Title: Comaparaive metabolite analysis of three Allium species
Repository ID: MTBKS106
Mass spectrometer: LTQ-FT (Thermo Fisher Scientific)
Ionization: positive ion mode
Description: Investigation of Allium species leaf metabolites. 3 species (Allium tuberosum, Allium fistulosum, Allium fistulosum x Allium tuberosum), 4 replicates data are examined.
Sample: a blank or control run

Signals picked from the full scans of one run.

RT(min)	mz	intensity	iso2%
49.07	702.202	3.1e4	-
49.07	541.283	2.6e4	-
49.07	864.251	1.4e4	-
49.07	630.183	1.3e4	-
49.07	946.206	1.3e4	-
49.10	704.197	1.2e4	-
49.10	641.273	1.1e4	-
49.10	865.237	6.9e3	-
49.13	926.272	3.6e4	-
49.13	641.574	2.4e4	-
49.13	540.605	1.7e4	-
49.13	555.168	1.6e4	-
49.13	815.199	1.4e4	-
49.13	547.085	1.4e4	-
49.16	554.186	2.5e4	-
49.16	790.234	1.9e4	-
49.16	702.230	1.7e4	-
49.16	481.158	1.7e4	-
49.16	741.214	1.4e4	-
49.16	610.318	1.0e4	-
49.19	745.191	2.5e4	-
49.19	570.327	2.0e4	-
49.19	966.301	1.6e4	-
49.19	794.246	9.8e3	-
49.23	371.156	2.1e4	-
49.23	1139.620	1.5e4	-
49.23	463.109	1.2e4	-
49.23	718.211	1.1e4	-
49.23	742.170	1.0e4	-
49.23	776.159	9.6e3	-
49.26	380.037	2.2e4	-
49.26	280.249	1.7e4	-
49.26	667.165	1.7e4	-
49.26	811.385	1.6e4	-
49.26	379.032	1.2e4	-
49.29	371.102	4.8e4	-
49.29	1119.734	2.7e4	-
49.29	609.313	1.6e4	-
49.29	612.158	1.1e4	-
49.29	777.191	1.1e4	-
49.32	741.182	3.1e4	-
49.32	464.125	2.8e4	-
49.32	642.200	1.8e4	-
49.32	520.146	1.7e4	-
49.32	593.149	1.4e4	-
49.32	609.322	1.3e4	-
49.35	382.030	3.3e4	-
49.35	945.207	1.9e4	-
49.35	557.173	1.8e4	-
49.35	465.117	1.3e4	-
49.38	643.212	3.7e4	-
49.38	445.121	2.0e4	-
49.38	810.875	1.8e4	-
49.38	778.214	1.8e4	-
49.38	568.184	1.6e4	-
49.38	237.187	1.1e4	-
49.42	857.207	1.6e4	-
49.42	1012.312	1.6e4	-
49.42	856.210	1.6e4	-
49.45	776.204	2.1e4	-
49.45	467.126	1.4e4	-
49.45	613.156	8.5e3	-
49.51	378.029	5.1e4	-
49.51	553.598	2.0e4	-
49.51	684.259	1.7e4	-
49.51	799.164	1.7e4	-
49.54	308.001	4.6e4	-
49.54	466.128	2.9e4	-
49.54	810.373	2.5e4	-
49.54	465.135	2.0e4	-
49.54	864.251	1.7e4	-
49.54	790.270	1.4e4	-
49.54	852.232	1.2e4	-
49.57	629.185	2.0e4	-
49.57	811.905	1.6e4	-
49.57	520.132	8.4e3	-
49.60	818.919	2.4e4	-
49.60	743.210	1.4e4	-
49.60	612.178	1.1e4	-
49.64	381.036	5.1e4	-
49.64	570.828	2.4e4	-
49.64	702.230	2.0e4	-
49.67	628.185	3.7e4	-
49.67	790.233	1.7e4	-
49.67	464.120	1.6e4	-
49.67	1126.648	1.0e4	-
49.70	1038.490	1.4e4	-
49.70	593.214	1.4e4	-
49.70	611.181	1.4e4	-
49.70	941.287	1.2e4	-
49.70	236.181	1.2e4	-
49.73	742.182	2.0e4	-
49.76	380.043	1.2e4	-
49.76	297.083	1.0e4	-
49.79	309.998	4.3e4	-
49.79	249.206	2.0e4	-
49.79	718.213	1.4e4	-
49.79	778.265	1.1e4	-
49.79	595.139	1.0e4	-
49.82	371.102	4.3e4	-
49.82	1124.725	2.5e4	-
49.82	464.125	2.5e4	-
49.82	236.180	1.3e4	-
49.82	613.157	1.0e4	-
49.86	519.133	2.8e4	-
49.86	667.165	2.1e4	-
49.86	539.139	2.1e4	-
49.86	477.326	1.7e4	-
49.86	613.177	1.6e4	-
49.86	744.179	8.1e3	-
49.89	1256.540	1.4e4	-
49.89	854.250	1.1e4	-
49.89	554.196	1.1e4	-
49.92	810.958	1.5e4	-
49.92	704.197	1.3e4	-
49.92	1124.758	1.3e4	-
49.92	463.112	1.1e4	-
49.95	376.030	5.1e4	-
49.95	628.219	1.6e4	-
49.95	372.102	1.4e4	-
49.95	520.129	8.6e3	-
49.98	642.199	1.5e4	-
49.98	575.108	9.7e3	-
49.98	741.228	8.0e3	-
50.01	663.456	1.8e4	-
50.01	1102.669	1.7e4	-
50.04	609.240	2.5e4	-
50.04	540.147	2.1e4	-
50.04	670.174	1.9e4	-
50.04	811.906	1.5e4	-
50.08	613.167	5.1e4	-
50.08	1141.666	2.9e4	-
50.08	889.212	9.4e3	-
50.11	818.417	2.4e4	-
50.11	570.327	2.1e4	-
50.11	873.182	1.9e4	-
50.11	810.358	1.2e4	-
50.14	703.197	1.6e4	-
50.14	612.179	1.4e4	-
50.14	741.253	8.4e3	-
50.17	470.359	2.3e4	-
50.17	865.237	1.1e4	-
50.17	380.020	1.0e4	-
50.20	778.215	1.9e4	-
50.20	685.177	1.2e4	-
50.23	521.138	3.6e4	-
50.23	538.142	2.0e4	-
50.23	742.216	1.6e4	-
50.23	830.262	1.3e4	-
50.23	376.051	1.2e4	-
50.26	464.125	2.2e4	-
50.29	641.574	2.3e4	-
50.29	595.157	2.2e4	-
50.29	465.120	1.9e4	-
50.29	965.253	1.5e4	-
50.29	642.225	1.2e4	-
50.33	308.001	4.9e4	-
50.33	744.195	4.4e4	-
50.33	687.186	2.4e4	-
50.33	965.302	2.3e4	-
50.33	445.121	2.0e4	-
50.33	611.278	1.7e4	-
50.33	1271.690	1.4e4	-
50.33	463.113	1.3e4	-
50.33	1124.761	1.2e4	-
50.33	554.196	9.7e3	-
50.36	815.199	2.1e4	-
50.36	556.165	1.2e4	-
50.39	1119.735	2.1e4	-
50.39	311.995	2.0e4	-
50.39	540.147	1.7e4	-
50.42	464.124	1.8e4	-
50.42	568.183	8.5e3	-
50.42	818.265	8.0e3	-
50.45	557.173	1.7e4	-
50.51	266.233	1.6e4	-
50.51	811.391	1.4e4	-
50.51	547.085	1.1e4	-
50.51	669.159	9.6e3	-
50.51	381.041	8.6e3	-
50.54	810.875	2.3e4	-
50.54	612.292	2.0e4	-
50.54	818.919	1.5e4	-
50.58	810.437	3.7e4	-
50.58	553.361	2.6e4	-
50.58	464.125	1.9e4	-
50.58	463.143	1.5e4	-
50.61	608.269	1.4e4	-
50.64	553.598	2.2e4	-
50.64	778.249	2.0e4	-
50.64	642.200	1.3e4	-
50.64	685.175	1.3e4	-
50.64	630.183	1.3e4	-
50.67	1003.249	2.2e4	-
50.67	789.613	1.7e4	-
50.67	947.203	1.6e4	-
50.70	779.215	1.3e4	-
50.70	540.605	1.3e4	-
50.73	741.182	3.6e4	-
50.73	627.380	1.6e4	-
